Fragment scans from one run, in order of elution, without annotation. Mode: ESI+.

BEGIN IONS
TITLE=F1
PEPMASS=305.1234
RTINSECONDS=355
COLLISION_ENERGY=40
279.248 26
219.024 100
157.079 25
150.056 21
112.088 27
END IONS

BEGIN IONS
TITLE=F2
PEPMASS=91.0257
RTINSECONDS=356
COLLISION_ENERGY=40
91.026 100
78.266 24
62.656 21
61.002 50
59.788 20
56.528 21
END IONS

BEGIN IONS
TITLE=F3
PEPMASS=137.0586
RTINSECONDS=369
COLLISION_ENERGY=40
137.058 100
120.032 6
119.920 3
119.035 7
110.135 3
94.041 3
92.906 3
62.901 3
END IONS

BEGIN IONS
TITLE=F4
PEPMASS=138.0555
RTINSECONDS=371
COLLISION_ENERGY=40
138.055 100
120.032 10
110.048 2
100.913 2
91.026 59
61.002 10
END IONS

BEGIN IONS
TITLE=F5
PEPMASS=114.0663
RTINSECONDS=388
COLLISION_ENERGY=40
114.066 100
100.535 28
81.192 22
78.271 27
72.045 24
65.338 22
END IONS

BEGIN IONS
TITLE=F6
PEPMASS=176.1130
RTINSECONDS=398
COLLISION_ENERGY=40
176.113 5
165.081 3
129.105 100
117.036 4
117.025 4
111.089 4
111.081 23
88.036 3
55.981 4
END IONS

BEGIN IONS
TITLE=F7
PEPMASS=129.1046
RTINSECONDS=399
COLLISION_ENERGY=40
129.105 100
111.081 38
101.069 3
100.094 6
98.078 4
57.053 3
END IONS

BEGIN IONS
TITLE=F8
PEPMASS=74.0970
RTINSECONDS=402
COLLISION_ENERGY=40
74.097 100
62.656 2
END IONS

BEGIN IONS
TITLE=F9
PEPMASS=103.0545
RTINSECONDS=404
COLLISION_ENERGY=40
103.055 100
95.050 33
62.046 4
59.012 4
53.039 19
END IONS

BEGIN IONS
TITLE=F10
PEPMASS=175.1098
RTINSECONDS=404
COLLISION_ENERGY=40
128.101 100
115.402 33
110.078 32
100.533 42
100.089 39
68.771 30
56.588 29
END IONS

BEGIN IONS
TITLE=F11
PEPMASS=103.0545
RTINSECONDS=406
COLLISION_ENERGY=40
67.982 77
66.878 100
65.552 81
65.347 76
61.611 78
END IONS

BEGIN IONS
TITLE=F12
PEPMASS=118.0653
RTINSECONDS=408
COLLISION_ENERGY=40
104.495 91
95.082 99
83.709 100
68.583 98
52.474 98
END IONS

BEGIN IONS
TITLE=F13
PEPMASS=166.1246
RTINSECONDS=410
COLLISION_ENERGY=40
133.849 9
120.081 100
103.055 22
END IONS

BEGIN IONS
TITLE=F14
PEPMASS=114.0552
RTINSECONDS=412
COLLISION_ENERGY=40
108.091 26
85.075 24
68.050 100
END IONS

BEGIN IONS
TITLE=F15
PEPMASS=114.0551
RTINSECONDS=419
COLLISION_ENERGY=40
88.356 16
70.066 17
69.047 100
55.672 13
53.419 15
52.509 14
END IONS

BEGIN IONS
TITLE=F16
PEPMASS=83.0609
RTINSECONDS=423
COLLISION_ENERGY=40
78.269 89
75.652 82
69.814 100
58.282 91
56.336 80
52.224 90
END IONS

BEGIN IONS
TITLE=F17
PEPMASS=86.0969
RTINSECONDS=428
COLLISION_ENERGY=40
86.097 100
71.947 84
62.678 64
END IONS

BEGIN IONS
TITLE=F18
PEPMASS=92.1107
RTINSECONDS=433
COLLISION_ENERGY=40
92.111 100
78.266 62
77.476 54
END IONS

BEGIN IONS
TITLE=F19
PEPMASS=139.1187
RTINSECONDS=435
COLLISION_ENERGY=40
118.267 7
92.111 100
88.357 8
80.176 6
67.101 7
57.910 6
54.369 7
END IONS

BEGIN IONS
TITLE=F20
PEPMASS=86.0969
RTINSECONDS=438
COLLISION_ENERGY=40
62.680 100
END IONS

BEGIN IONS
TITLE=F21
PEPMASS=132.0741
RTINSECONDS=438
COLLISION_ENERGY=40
86.097 100
END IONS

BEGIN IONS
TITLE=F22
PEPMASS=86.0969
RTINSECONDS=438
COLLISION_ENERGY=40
72.304 100
69.261 83
69.219 94
END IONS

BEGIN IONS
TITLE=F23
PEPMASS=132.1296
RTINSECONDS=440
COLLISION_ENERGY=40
86.097 100
END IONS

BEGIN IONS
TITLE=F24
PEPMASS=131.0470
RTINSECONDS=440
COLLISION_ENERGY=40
131.047 18
129.218 4
85.042 100
81.550 4
65.147 4
62.622 4
59.447 4
57.047 7
END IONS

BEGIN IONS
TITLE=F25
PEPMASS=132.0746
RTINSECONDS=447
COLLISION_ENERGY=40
86.097 100
81.101 3
END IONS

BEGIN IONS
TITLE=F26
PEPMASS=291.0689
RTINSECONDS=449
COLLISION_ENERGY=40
291.070 22
159.028 100
147.004 10
126.110 9
END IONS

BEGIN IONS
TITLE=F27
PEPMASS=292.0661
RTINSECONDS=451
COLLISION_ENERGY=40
292.067 33
279.260 5
226.194 6
217.798 27
212.171 4
169.922 4
160.024 100
159.028 7
156.870 4
END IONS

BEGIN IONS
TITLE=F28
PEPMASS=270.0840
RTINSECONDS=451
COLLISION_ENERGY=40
217.822 60
157.074 12
138.042 100
127.249 11
111.211 10
100.659 12
100.585 11
95.806 10
71.811 11
63.387 9
62.657 10
55.270 11
END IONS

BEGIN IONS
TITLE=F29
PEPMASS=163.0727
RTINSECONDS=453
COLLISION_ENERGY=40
153.054 36
149.158 32
117.068 54
85.042 100
72.066 32
END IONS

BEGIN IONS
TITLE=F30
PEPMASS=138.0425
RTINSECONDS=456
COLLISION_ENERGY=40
92.111 100
74.087 8
END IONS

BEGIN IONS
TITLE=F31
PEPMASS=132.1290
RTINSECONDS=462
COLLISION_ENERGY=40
86.097 100
69.071 18
END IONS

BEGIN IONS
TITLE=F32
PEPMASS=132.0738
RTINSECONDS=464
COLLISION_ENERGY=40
86.097 100
69.071 19
END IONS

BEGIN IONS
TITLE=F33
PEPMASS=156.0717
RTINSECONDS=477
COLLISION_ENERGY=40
156.072 15
138.049 61
109.064 91
107.066 21
91.041 7
89.055 2
89.042 2
78.068 5
77.028 6
63.018 64
60.057 100
58.066 3
END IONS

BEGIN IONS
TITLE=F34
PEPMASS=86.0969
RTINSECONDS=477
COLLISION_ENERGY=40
78.268 10
70.066 100
62.935 8
56.549 8
END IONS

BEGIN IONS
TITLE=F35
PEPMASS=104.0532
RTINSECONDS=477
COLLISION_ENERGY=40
101.331 16
100.621 16
100.271 14
66.174 16
64.240 16
61.011 100
58.093 16
56.050 53
END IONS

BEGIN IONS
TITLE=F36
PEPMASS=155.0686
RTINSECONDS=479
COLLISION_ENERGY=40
155.069 31
138.048 48
137.045 87
133.846 44
108.884 31
108.060 100
63.018 100
60.057 53
59.060 96
59.054 71
END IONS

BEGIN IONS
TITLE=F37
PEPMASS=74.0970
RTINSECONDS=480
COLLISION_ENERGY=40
74.097 100
65.183 2
51.291 3
END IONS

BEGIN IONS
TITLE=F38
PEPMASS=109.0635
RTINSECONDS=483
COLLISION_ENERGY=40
103.290 7
95.950 7
63.018 100
61.736 8
61.656 6
60.057 56
58.392 8
END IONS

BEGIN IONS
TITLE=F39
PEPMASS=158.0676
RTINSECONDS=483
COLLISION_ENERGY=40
140.044 44
65.014 89
60.057 100
58.066 98
END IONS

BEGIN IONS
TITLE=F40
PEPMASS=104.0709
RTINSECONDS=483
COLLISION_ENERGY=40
86.895 15
62.659 16
61.011 100
56.050 53
END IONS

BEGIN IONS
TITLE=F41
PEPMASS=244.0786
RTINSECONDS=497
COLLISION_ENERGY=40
244.079 100
226.183 6
226.068 14
157.078 6
112.051 81
77.969 5
73.944 6
61.086 5
END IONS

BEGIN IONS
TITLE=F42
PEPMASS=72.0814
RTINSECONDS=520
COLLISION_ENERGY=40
72.081 56
57.058 30
56.050 3
55.055 100
53.039 4
END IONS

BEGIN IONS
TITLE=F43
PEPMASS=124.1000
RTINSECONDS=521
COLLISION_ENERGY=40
77.092 100
59.068 23
END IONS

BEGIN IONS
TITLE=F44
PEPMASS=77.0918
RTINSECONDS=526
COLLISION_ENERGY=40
77.092 48
69.813 2
61.065 21
60.057 3
59.068 100
57.053 2
END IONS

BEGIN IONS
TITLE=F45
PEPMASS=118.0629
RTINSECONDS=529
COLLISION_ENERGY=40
72.081 100
57.058 2
55.055 19
END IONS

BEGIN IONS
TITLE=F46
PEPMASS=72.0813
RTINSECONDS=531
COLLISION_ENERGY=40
62.658 3
58.061 21
58.055 16
57.058 7
56.058 100
55.055 55
54.043 3
53.040 4
52.489 3
50.640 3
END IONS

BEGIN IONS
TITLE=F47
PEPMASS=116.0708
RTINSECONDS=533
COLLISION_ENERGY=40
116.071 18
70.066 100
END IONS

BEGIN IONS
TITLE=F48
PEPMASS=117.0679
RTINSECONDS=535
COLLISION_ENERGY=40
117.068 15
71.063 100
END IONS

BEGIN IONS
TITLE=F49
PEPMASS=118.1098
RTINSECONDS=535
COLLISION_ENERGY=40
72.081 100
55.055 20
END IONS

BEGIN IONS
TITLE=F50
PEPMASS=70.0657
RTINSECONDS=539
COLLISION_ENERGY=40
70.066 100
68.050 2
END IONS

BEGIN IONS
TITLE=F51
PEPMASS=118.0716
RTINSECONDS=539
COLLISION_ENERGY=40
72.081 100
55.055 21
END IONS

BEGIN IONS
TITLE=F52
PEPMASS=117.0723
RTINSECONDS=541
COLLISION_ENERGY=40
71.063 100
END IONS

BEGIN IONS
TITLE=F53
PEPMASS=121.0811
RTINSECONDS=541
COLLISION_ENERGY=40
121.081 13
75.076 9
74.079 100
74.073 100
END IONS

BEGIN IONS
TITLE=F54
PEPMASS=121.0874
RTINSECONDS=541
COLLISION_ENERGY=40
121.088 15
75.076 20
74.079 100
74.073 51
END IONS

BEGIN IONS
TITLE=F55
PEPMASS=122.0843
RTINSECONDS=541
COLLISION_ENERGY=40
122.085 16
75.076 100
END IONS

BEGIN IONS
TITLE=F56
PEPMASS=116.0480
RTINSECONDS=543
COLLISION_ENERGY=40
70.066 100
END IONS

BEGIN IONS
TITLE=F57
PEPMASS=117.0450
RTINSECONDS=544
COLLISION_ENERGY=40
71.063 100
END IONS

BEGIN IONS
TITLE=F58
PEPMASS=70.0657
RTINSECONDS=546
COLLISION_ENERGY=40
53.231 100
END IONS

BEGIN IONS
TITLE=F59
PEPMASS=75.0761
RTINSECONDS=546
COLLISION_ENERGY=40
75.076 100
73.061 2
END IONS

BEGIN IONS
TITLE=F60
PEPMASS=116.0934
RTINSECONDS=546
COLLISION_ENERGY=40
105.016 7
70.066 100
54.076 7
END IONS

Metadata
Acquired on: Thermo Q Exactive Orbitrap
Treatment: untreated
Run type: medium control
Material: DMEM with 10% fetal bovine serum
Sample: group: NT; chromatography: HILIC; SeQuant ZIC-pHILIC 5um polymer, 150x2.1mm
Title: Identifying a tryptophan derivative in hydrogen peroxide-treated cell culture medium
Accession: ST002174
